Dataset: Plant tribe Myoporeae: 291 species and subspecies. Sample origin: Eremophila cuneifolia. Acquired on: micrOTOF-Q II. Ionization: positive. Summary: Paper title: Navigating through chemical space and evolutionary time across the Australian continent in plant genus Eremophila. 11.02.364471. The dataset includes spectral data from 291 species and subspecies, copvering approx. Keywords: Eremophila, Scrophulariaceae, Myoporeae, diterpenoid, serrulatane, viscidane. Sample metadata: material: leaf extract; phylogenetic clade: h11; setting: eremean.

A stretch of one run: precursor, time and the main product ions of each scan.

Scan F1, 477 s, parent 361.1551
idx|m/z (Th)|Int. [%]
1|79.0525|12
2|81.0674|11
3|93.0702|15
4|105.0735|6
5|107.0499|7
6|121.0636|27
7|121.0994|35
8|149.0604|100
9|150.0637|7
10|167.0712|7
11|167.1040|14
12|177.0543|53
13|178.0619|9
14|195.0664|14

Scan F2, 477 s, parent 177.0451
idx|m/z (Th)|Int. [%]
1|77.0381|100
2|78.0451|15
3|79.0547|37
4|89.0388|21
5|91.0539|36
6|93.0694|33
7|103.0548|78
8|105.0706|51
9|121.0645|27
10|131.0485|56
11|132.0539|17
12|149.0577|20
13|159.0412|30
14|162.0304|14

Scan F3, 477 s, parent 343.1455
idx|m/z (Th)|Int. [%]
1|79.0538|25
2|93.0699|60
3|105.0690|26
4|107.0842|24
5|121.1027|53
6|131.0490|15
7|143.0848|14
8|159.0422|18
9|175.0388|100
10|177.0531|73
11|178.0617|12
12|197.0901|12
13|223.1406|15
14|279.1334|12

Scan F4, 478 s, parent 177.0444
idx|m/z (Th)|Int. [%]
1|77.0385|100
2|79.0524|35
3|91.0533|56
4|93.0717|32
5|103.0538|98
6|105.0701|66
7|106.0743|8
8|117.0309|9
9|121.0632|33
10|131.0477|63
11|132.0509|12
12|132.0753|8
13|149.0582|11
14|159.0466|21

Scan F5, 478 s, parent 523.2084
idx|m/z (Th)|Int. [%]
1|93.0694|11
2|121.0624|5
3|121.1021|15
4|149.0601|42
5|149.0939|11
6|167.0693|12
7|167.1056|30
8|175.0404|5
9|177.0540|100
10|178.0592|11
11|195.0657|35
12|196.0683|4
13|325.1414|4
14|343.1511|13

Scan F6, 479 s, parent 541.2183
idx|m/z (Th)|Int. [%]
1|93.0697|7
2|121.1008|16
3|149.0605|26
4|149.0951|15
5|167.0699|11
6|167.1062|30
7|168.1085|5
8|177.0549|100
9|178.0595|11
10|195.0647|41
11|325.1442|5
12|343.1523|17
13|344.1562|5

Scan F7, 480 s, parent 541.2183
idx|m/z (Th)|Int. [%]
1|93.0690|6
2|121.1016|15
3|149.0604|26
4|149.0950|12
5|167.0708|12
6|167.1061|27
7|177.0551|100
8|178.0590|10
9|195.0659|39
10|196.0699|7
11|325.1413|6
12|343.1573|15

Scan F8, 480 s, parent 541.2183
idx|m/z (Th)|Int. [%]
1|93.0691|6
2|121.1014|14
3|149.0602|21
4|149.0953|11
5|167.0703|11
6|167.1062|31
7|177.0548|100
8|178.0569|11
9|195.0656|35
10|196.0654|4
11|325.1390|6
12|343.1534|20

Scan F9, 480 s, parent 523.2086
idx|m/z (Th)|Int. [%]
1|93.0689|10
2|121.0649|7
3|121.1018|14
4|149.0606|26
5|149.0965|10
6|159.0485|6
7|167.0730|14
8|167.1060|34
9|177.0551|100
10|178.0615|5
11|195.0646|32
12|325.1418|7
13|339.1021|4
14|343.1568|10

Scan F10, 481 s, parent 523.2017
idx|m/z (Th)|Int. [%]
1|93.0691|11
2|121.0633|8
3|121.1010|11
4|145.0485|6
5|149.0601|27
6|149.0917|15
7|167.0707|10
8|167.1069|23
9|175.0371|5
10|177.0547|100
11|178.0577|11
12|195.0649|31
13|343.1561|13

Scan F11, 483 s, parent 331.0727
idx|m/z (Th)|Int. [%]
1|81.0703|8
2|105.0779|8
3|119.0860|7
4|133.0901|8
5|171.0695|8
6|203.1514|9
7|210.1134|9
8|236.1335|10
9|242.0555|8
10|273.0320|9
11|287.0397|8
12|288.0622|9
13|316.0583|100
14|317.0547|16

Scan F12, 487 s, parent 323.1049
idx|m/z (Th)|Int. [%]
1|83.0534|7
2|117.0271|8
3|145.0272|55
4|146.0305|6
5|149.0586|5
6|151.1252|4
7|163.0381|12
8|173.1331|4
9|175.1111|6
10|177.0544|100
11|178.0593|13
12|248.0852|6
13|271.1235|6
